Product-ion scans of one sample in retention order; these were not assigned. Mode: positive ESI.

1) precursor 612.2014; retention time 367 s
-----
612.1931=1.00
556.3087=0.42
503.1130=0.16
503.0953=0.12
500.2366=0.44
444.1695=0.09
431.0972=0.09
429.0889=0.28
371.1017=0.14
355.0699=0.43
341.0166=0.25
297.0854=0.09
281.0531=0.42
266.9973=0.11
-----

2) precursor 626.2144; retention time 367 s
-----
626.2133=1.00
519.1408=0.05
445.1199=0.29
429.0879=0.17
371.1019=0.82
355.0685=0.65
341.0188=0.16
297.0834=0.06
281.0511=0.22
266.9995=0.15
223.0633=0.15
207.0317=0.05
-----

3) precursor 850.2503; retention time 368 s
-----
850.2484=0.86
815.2125=0.55
577.1252=0.14
519.1385=0.18
503.1068=0.28
445.1194=0.76
429.0882=0.58
371.1007=1.00
355.0695=0.91
341.0177=0.32
297.0825=0.18
281.0510=0.35
266.9990=0.16
223.0638=0.16
-----

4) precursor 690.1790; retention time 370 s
-----
690.1777=1.00
433.0842=0.05
431.0861=0.05
375.0948=0.09
374.0988=0.07
373.0981=0.15
359.0655=0.11
358.0674=0.10
357.0651=0.27
356.0706=0.08
355.0696=0.06
283.0481=0.10
281.0508=0.05
225.0610=0.05
-----

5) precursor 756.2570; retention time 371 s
-----
756.2624=1.00
367.1322=0.03
365.1391=0.03
341.0140=0.06
281.0609=0.09
88.1133=0.30
59.0606=0.02
-----

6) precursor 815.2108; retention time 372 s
-----
815.2145=1.00
577.1306=0.15
503.1059=0.14
429.1022=0.07
429.0826=0.07
415.0460=0.09
355.0701=0.90
341.0093=0.04
281.0485=0.18
266.9927=0.04
221.0839=0.12
207.0296=0.04
147.0660=0.05
-----

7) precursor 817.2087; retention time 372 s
-----
817.2159=1.00
547.2186=0.08
505.1207=0.13
505.0966=0.06
503.1221=0.07
431.1003=0.07
429.0811=0.12
357.0677=0.39
356.0704=0.07
355.0643=0.39
283.0467=0.06
282.0536=0.08
281.0597=0.16
267.0026=0.09
-----

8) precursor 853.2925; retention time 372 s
-----
818.2114=1.00
448.1176=0.34
447.1169=0.37
446.1195=0.35
431.0868=0.31
430.0886=0.28
374.0990=0.33
373.0993=0.56
372.1019=0.61
371.1005=0.49
358.0671=0.38
357.0680=0.70
356.0702=0.74
355.0696=0.67
-----

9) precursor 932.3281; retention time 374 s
-----
932.3254=1.00
872.1782=0.02
872.1486=0.01
849.2474=0.02
837.2132=0.01
759.0720=0.16
747.0895=0.02
671.0045=0.03
609.0073=0.04
608.9865=0.03
596.9747=0.02
534.9816=0.02
135.0618=0.02
100.1132=0.07
-----

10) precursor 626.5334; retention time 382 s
-----
609.5154=0.30
519.1504=0.08
519.1261=0.17
445.1236=0.27
429.0858=0.32
371.1010=0.27
355.0683=1.00
341.0191=0.17
327.2585=0.21
309.2440=0.25
295.2265=0.22
281.0514=0.35
277.2146=0.16
267.0011=0.11
-----

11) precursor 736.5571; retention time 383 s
-----
736.5637=1.00
734.2279=0.01
707.5424=0.01
707.0265=0.06
696.4685=0.01
696.4502=0.01
670.4547=0.01
652.4421=0.01
611.2547=0.01
579.5378=0.02
534.5226=0.07
516.5109=0.06
469.8044=0.01
294.2764=0.01
-----

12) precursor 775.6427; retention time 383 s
-----
775.6389=0.18
717.5905=1.00
184.0734=0.19
-----

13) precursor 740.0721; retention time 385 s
-----
740.0700=0.12
681.5002=0.86
680.4961=1.00
557.5076=0.42
556.5042=0.70
-----

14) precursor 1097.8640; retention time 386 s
-----
1097.8600=0.63
740.5748=0.11
739.5700=1.00
680.5004=0.15
556.5070=0.05
-----

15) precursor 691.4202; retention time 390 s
-----
691.4158=0.26
413.2641=1.00
301.1406=0.28
-----

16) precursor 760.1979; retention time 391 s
-----
760.1975=1.00
579.5346=0.03
503.1075=0.02
445.1207=0.14
429.0880=0.13
371.1016=0.35
355.0687=0.32
341.0175=0.08
297.0822=0.02
281.0517=0.07
266.9998=0.04
223.0626=0.04
-----

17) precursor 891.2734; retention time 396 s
-----
891.2775=1.00
856.2456=0.02
831.5111=0.03
739.5769=0.02
281.0536=0.01
184.0684=0.01
59.0633=0.06
-----

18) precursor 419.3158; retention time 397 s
-----
419.3153=1.00
293.1783=0.04
275.1562=0.06
197.0730=0.05
195.1104=0.05
149.0219=0.82
127.1499=0.04
85.1019=0.13
71.0869=0.06
-----

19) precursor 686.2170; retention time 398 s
-----
579.0939=0.11
503.1150=0.22
447.1062=0.11
445.1154=0.16
429.1023=0.12
429.0817=0.13
391.2841=1.00
371.0999=0.48
355.0670=0.96
281.0526=0.50
279.1576=0.39
223.0603=0.18
167.0342=0.12
149.0243=0.39
-----

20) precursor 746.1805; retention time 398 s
-----
746.1873=1.00
669.1781=0.67
431.0852=0.87
430.0994=0.33
430.0844=0.37
429.0869=0.63
373.0970=0.45
371.1019=0.42
357.0695=0.55
356.0708=0.30
355.0711=0.72
343.0148=0.36
341.0140=0.31
281.0496=0.34
-----

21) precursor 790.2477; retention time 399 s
-----
790.2413=1.00
755.2069=0.05
741.1974=0.09
519.1395=0.03
503.1062=0.14
445.1162=0.11
429.0858=0.16
415.0385=0.03
371.1002=0.18
355.0714=0.18
341.0177=0.07
297.0816=0.02
281.0503=0.09
237.0781=0.06
-----

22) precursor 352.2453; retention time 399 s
-----
352.2491=0.40
270.2804=0.04
74.0975=1.00
-----

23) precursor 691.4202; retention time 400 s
-----
691.4120=0.24
413.2659=1.00
301.1404=0.31
-----

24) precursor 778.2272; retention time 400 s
-----
778.2250=1.00
743.2046=0.04
505.1161=0.02
503.1136=0.03
445.1194=0.19
429.0874=0.10
391.1024=0.02
371.1014=0.25
355.0704=0.18
341.0236=0.05
297.0781=0.03
281.0502=0.05
266.9975=0.04
223.0621=0.06
-----

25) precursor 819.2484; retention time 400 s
-----
819.2606=1.00
429.2415=0.16
-----

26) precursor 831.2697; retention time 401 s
-----
831.2770=1.00
771.1428=0.02
744.4478=0.07
560.2235=0.06
399.2390=0.05
88.1146=0.09
59.0629=0.05
-----

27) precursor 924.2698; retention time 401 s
-----
924.2665=1.00
889.2309=0.51
651.1440=0.06
519.1384=0.15
503.1069=0.17
445.1193=0.62
429.0875=0.72
371.1003=0.82
355.0694=0.65
341.0178=0.28
297.0825=0.10
281.0512=0.24
266.9989=0.12
223.0633=0.09
-----

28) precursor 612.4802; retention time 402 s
-----
612.4814=1.00
595.4712=0.12
567.4653=0.31
549.4495=0.56
539.3911=0.07
533.4557=0.08
500.2363=0.16
487.0580=0.11
465.4041=0.11
279.1601=0.13
223.0948=0.08
195.1024=0.15
183.1352=0.20
139.0365=0.09
-----

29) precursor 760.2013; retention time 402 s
-----
760.1989=0.98
445.1194=0.46
429.0887=0.42
371.1010=1.00
355.0698=0.81
341.0181=0.25
297.0823=0.07
281.0510=0.19
266.9990=0.14
223.0633=0.14
207.0311=0.04
-----

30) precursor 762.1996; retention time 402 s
-----
762.1986=1.00
447.1180=0.20
445.1188=0.12
431.0869=0.18
429.0880=0.11
373.0991=0.38
372.1025=0.21
371.1006=0.38
357.0677=0.31
356.0699=0.18
355.0695=0.31
343.0143=0.09
341.0177=0.09
281.0508=0.08
-----

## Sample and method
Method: QTOF positive mode
Run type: standard
Material: lipid standards
Study: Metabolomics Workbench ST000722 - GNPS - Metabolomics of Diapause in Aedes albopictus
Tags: Metabolomics Workbench, ST000722, MS analysis
